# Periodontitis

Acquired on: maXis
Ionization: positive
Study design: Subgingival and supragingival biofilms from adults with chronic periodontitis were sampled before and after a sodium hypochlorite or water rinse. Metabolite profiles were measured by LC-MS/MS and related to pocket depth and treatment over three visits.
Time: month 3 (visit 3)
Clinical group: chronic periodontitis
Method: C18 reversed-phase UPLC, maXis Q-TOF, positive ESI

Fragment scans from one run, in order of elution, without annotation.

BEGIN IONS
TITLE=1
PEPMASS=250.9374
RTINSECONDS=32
136.060 115
137.047 153
156.981 103
158.921 90
164.926 112
183.003 107
183.937 99
198.930 206
199.929 99
200.944 133
202.938 83
210.932 99
212.919 142
216.940 325
230.925 148
234.952 999
235.950 136
239.934 120
END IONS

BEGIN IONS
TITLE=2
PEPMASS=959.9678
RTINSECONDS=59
721.681 54
959.963 999
END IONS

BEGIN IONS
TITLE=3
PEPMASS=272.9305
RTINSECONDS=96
158.925 85
161.127 94
185.914 84
198.871 88
198.931 101
206.881 94
212.921 111
213.934 167
214.919 204
216.942 363
227.967 100
232.926 141
234.951 999
250.939 204
252.963 133
254.969 95
264.924 85
269.919 117
END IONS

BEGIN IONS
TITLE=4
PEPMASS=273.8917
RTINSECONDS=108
134.941 144
158.935 121
180.947 157
198.933 167
198.960 211
214.920 372
216.942 307
221.924 137
226.930 128
230.931 198
232.928 116
234.953 999
235.952 116
242.924 150
248.938 110
250.942 137
252.964 291
257.969 281
END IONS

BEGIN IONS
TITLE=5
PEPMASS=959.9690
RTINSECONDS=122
196.953 34
634.137 39
715.624 43
813.838 39
852.101 43
867.613 43
922.007 29
959.964 999
END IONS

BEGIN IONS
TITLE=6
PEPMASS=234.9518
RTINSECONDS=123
134.940 108
150.966 133
156.971 120
158.935 108
180.924 126
184.944 115
191.943 136
196.942 195
198.927 805
199.933 185
200.947 223
204.927 161
208.927 119
209.955 125
216.938 830
217.934 119
222.935 125
234.952 999
END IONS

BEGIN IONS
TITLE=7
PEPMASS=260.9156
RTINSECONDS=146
124.974 134
133.980 128
142.984 155
163.965 190
172.967 149
194.910 157
200.931 138
212.918 200
216.943 107
217.939 144
218.938 119
226.926 376
230.932 168
234.949 339
235.948 222
236.902 146
244.936 999
252.964 171
END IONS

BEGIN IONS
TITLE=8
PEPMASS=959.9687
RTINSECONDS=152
732.465 63
793.666 66
858.604 69
959.964 999
END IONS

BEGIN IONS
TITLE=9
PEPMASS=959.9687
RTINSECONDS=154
640.751 50
785.324 50
959.964 999
END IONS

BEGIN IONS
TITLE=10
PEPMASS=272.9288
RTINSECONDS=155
158.926 130
198.931 147
204.939 129
210.103 91
210.934 108
214.917 204
216.940 297
222.938 108
232.933 200
234.952 999
250.944 102
252.928 92
252.960 234
254.924 106
260.915 172
261.918 130
269.920 270
270.921 130
END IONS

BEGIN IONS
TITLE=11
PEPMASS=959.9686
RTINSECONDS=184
145.844 107
688.203 81
702.180 53
769.129 87
959.968 999
END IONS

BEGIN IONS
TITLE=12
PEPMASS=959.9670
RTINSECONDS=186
798.133 58
904.576 60
959.966 999
END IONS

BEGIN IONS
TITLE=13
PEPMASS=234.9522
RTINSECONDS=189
134.942 158
158.927 164
174.989 95
180.917 94
182.943 104
183.915 120
183.948 122
191.941 201
198.930 298
200.946 224
202.948 155
213.923 256
214.916 104
216.939 442
217.934 95
218.931 99
230.925 182
234.953 999
END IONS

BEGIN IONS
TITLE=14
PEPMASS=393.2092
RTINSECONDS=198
213.138 79
292.893 90
298.004 71
302.836 98
324.203 85
324.877 82
328.908 75
329.879 75
332.883 89
336.876 72
338.915 81
349.859 70
354.882 176
359.895 97
377.892 99
380.356 117
391.227 69
393.209 999
END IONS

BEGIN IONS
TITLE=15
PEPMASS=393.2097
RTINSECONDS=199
204.105 94
246.062 66
258.917 71
297.852 69
299.903 77
318.908 72
330.207 66
333.861 87
334.711 69
341.889 65
351.359 97
354.883 182
359.875 118
366.199 71
368.881 87
372.895 81
377.903 136
393.211 999
END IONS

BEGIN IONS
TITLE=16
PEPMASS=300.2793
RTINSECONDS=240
140.142 247
171.124 67
194.909 77
209.151 155
212.919 110
230.928 65
235.166 152
239.238 72
248.943 61
260.914 54
261.179 91
261.918 51
269.917 52
275.200 53
276.940 53
290.893 63
291.765 50
300.277 999
END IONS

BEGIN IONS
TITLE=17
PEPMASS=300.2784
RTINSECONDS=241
140.141 410
141.148 135
171.126 155
181.786 91
194.908 161
209.151 98
212.917 253
230.927 99
231.923 99
232.927 113
234.897 135
242.925 93
248.941 121
254.919 113
257.245 195
266.953 177
271.959 136
300.278 999
END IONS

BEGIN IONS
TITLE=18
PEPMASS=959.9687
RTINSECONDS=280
447.779 85
489.220 80
734.064 83
810.587 53
959.965 999
END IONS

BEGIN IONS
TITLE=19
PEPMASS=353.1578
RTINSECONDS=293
212.925 89
214.915 82
230.933 144
232.928 54
248.945 65
258.923 68
268.943 53
290.896 128
294.703 59
298.907 53
304.371 69
312.371 73
321.078 64
324.769 55
329.883 152
330.387 119
346.247 52
353.157 999
END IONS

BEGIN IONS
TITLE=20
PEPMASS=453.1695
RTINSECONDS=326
220.098 18
263.888 17
303.833 17
318.876 18
323.231 19
342.235 27
353.325 19
359.254 18
370.883 21
381.851 19
395.838 18
396.862 18
404.831 19
414.847 53
427.513 20
427.963 21
434.875 21
453.168 999
END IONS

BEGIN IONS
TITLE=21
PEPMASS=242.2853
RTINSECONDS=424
143.824 49
170.963 42
174.990 38
183.959 46
193.944 45
194.909 104
194.956 45
198.137 36
203.940 42
214.973 38
221.926 43
227.945 48
230.931 44
239.931 141
242.285 999
END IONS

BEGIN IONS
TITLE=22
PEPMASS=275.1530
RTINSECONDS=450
180.947 186
198.931 217
212.918 151
213.920 99
214.918 104
216.941 464
225.910 86
230.933 235
233.924 120
234.749 88
234.953 999
235.951 114
250.928 161
252.916 87
252.962 197
257.969 392
260.914 201
270.918 123
END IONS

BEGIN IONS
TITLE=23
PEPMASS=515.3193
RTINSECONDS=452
131.001 63
189.046 75
233.071 101
322.877 75
334.868 75
397.844 58
401.378 86
411.828 84
412.828 73
413.767 78
414.115 95
424.824 56
449.321 74
465.555 74
472.342 86
512.322 53
512.816 118
515.318 999
END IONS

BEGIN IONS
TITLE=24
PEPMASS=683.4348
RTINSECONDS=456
467.814 66
613.998 63
622.774 50
683.433 999
END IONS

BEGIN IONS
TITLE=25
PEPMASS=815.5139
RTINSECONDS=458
214.115 14
295.103 21
535.143 21
551.310 16
578.275 21
734.328 26
756.000 14
815.509 999
END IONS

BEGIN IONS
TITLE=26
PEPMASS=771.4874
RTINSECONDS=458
684.715 23
685.382 40
766.774 23
771.484 999
END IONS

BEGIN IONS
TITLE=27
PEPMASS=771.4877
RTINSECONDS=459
436.493 20
494.795 13
504.595 21
515.856 19
769.095 13
771.488 999
END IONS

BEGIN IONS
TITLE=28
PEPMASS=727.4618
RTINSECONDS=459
463.258 43
571.709 31
585.197 31
597.716 27
632.202 31
641.347 23
727.458 999
END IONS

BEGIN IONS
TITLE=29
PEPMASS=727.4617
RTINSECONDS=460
169.094 12
199.090 8
632.717 13
649.905 12
724.685 12
725.184 9
725.532 10
727.461 999
END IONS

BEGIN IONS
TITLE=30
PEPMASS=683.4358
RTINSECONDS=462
183.100 12
199.091 8
347.173 7
390.271 7
427.980 8
446.879 8
538.484 9
557.272 11
573.246 8
588.965 8
593.413 8
597.323 19
601.377 7
618.906 7
665.937 8
677.471 7
680.461 9
683.434 999
END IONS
